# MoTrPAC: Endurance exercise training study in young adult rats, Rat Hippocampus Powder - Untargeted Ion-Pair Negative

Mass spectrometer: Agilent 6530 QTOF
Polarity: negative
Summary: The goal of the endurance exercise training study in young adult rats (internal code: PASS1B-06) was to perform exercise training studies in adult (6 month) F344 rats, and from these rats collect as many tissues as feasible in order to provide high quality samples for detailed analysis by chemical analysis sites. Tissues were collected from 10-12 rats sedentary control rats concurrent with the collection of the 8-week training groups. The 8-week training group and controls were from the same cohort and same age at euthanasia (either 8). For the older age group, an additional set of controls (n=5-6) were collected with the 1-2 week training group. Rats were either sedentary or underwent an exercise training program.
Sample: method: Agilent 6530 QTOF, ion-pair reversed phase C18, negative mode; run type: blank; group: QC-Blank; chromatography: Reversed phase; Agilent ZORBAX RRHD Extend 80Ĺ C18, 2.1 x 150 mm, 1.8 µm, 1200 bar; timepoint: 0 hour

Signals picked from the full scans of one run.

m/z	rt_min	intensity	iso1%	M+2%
696.924	2.68	1.4e3	-	-
636.966	2.68	1.1e3	-	-
530.916	2.68	1.1e3	-	-
496.874	2.68	1.0e3	-	-
638.877	2.68	1.0e3	-	-
656.848	2.70	1.3e3	-	-
334.977	2.70	8.2e2	-	-
740.946	2.72	1.2e3	-	-
59.015	2.72	9.5e2	-	-
578.936	2.73	8.0e2	-	-
514.955	2.75	9.2e2	-	-
596.955	2.75	8.6e2	-	-
517.965	2.75	8.1e2	-	-
372.885	2.75	8.0e2	-	-
732.929	2.77	1.2e3	-	-
626.879	2.77	8.7e2	-	-
540.972	2.78	1.0e3	-	-
769.913	2.78	9.4e2	-	-
556.869	2.78	7.2e2	-	-
608.912	2.82	1.1e3	-	-
530.922	2.82	7.0e2	-	-
450.922	2.83	8.7e2	-	-
550.946	2.83	7.6e2	-	-
736.894	2.85	8.7e2	-	-
580.931	2.85	7.2e2	-	-
554.876	2.87	1.1e3	-	-
676.935	2.87	1.0e3	-	-
982.014	2.87	7.2e2	-	-
1039.934	2.87	6.9e2	-	-
650.930	2.88	1.0e3	-	-
774.921	2.88	9.2e2	-	-
632.891	2.88	9.0e2	-	-
400.978	2.90	9.7e2	-	-
730.833	2.90	7.6e2	-	-
554.872	2.92	1.0e3	-	-
710.915	2.92	8.9e2	-	-
794.897	2.92	7.1e2	-	-
618.930	2.93	1.2e3	-	-
656.954	2.93	1.1e3	-	-
452.918	2.93	8.4e2	-	-
792.898	2.93	7.8e2	-	-
390.857	2.93	7.6e2	-	-
728.838	2.93	7.2e2	-	-
634.951	2.95	1.3e3	-	-
387.024	2.95	8.6e2	-	-
750.926	2.95	7.5e2	-	-
129.061	2.97	1.6e3	-	-
504.960	2.97	1.1e3	-	-
564.982	2.97	8.8e2	-	-
132.923	2.97	6.8e2	-	-
700.929	2.98	1.3e3	-	-
493.043	2.98	1.2e3	-	-
492.953	2.98	1.0e3	-	-
762.956	2.98	8.6e2	-	-
820.975	2.98	7.7e2	-	-
305.022	2.98	7.6e2	-	-
658.947	3.00	1.5e3	37	-
720.971	3.00	1.1e3	-	-
708.881	3.00	1.1e3	-	-
473.035	3.00	9.0e2	-	-
736.916	3.00	8.8e2	-	-
566.993	3.00	8.4e2	-	-
735.929	3.00	7.4e2	-	-
369.052	3.02	1.5e3	-	-
409.008	3.02	1.4e3	-	-
557.970	3.02	7.4e2	-	-
283.263	3.02	7.1e2	-	-
616.932	3.03	1.1e3	-	-
578.943	3.03	8.9e2	-	-
451.053	3.03	8.4e2	-	-
411.002	3.03	8.1e2	-	-
644.981	3.03	7.3e2	-	-
491.009	3.05	1.2e3	-	-
502.966	3.05	8.8e2	-	-
652.923	3.07	1.3e3	-	-
550.955	3.07	7.7e2	-	-
702.933	3.07	6.8e2	-	-
484.991	3.08	8.9e2	-	-
611.928	3.10	1.3e3	-	-
714.875	3.10	1.0e3	-	-
617.932	3.10	8.3e2	-	-
469.027	3.10	7.6e2	-	-
214.861	3.10	7.2e2	-	-
620.930	3.12	9.9e2	-	-
776.922	3.12	8.5e2	-	-
629.922	3.12	8.3e2	-	-
117.929	3.13	1.1e3	-	-
632.887	3.13	1.0e3	-	-
291.990	3.13	9.1e2	-	-
554.966	3.13	8.3e2	-	-
531.979	3.13	8.3e2	-	-
400.977	3.13	8.0e2	-	-
612.906	3.15	1.0e3	-	-
738.953	3.15	7.8e2	-	-
658.941	3.17	1.4e3	-	-
532.924	3.17	1.3e3	-	-
712.873	3.17	1.2e3	-	-
650.933	3.17	1.1e3	-	-
729.898	3.17	9.4e2	-	-
631.954	3.17	8.4e2	-	-
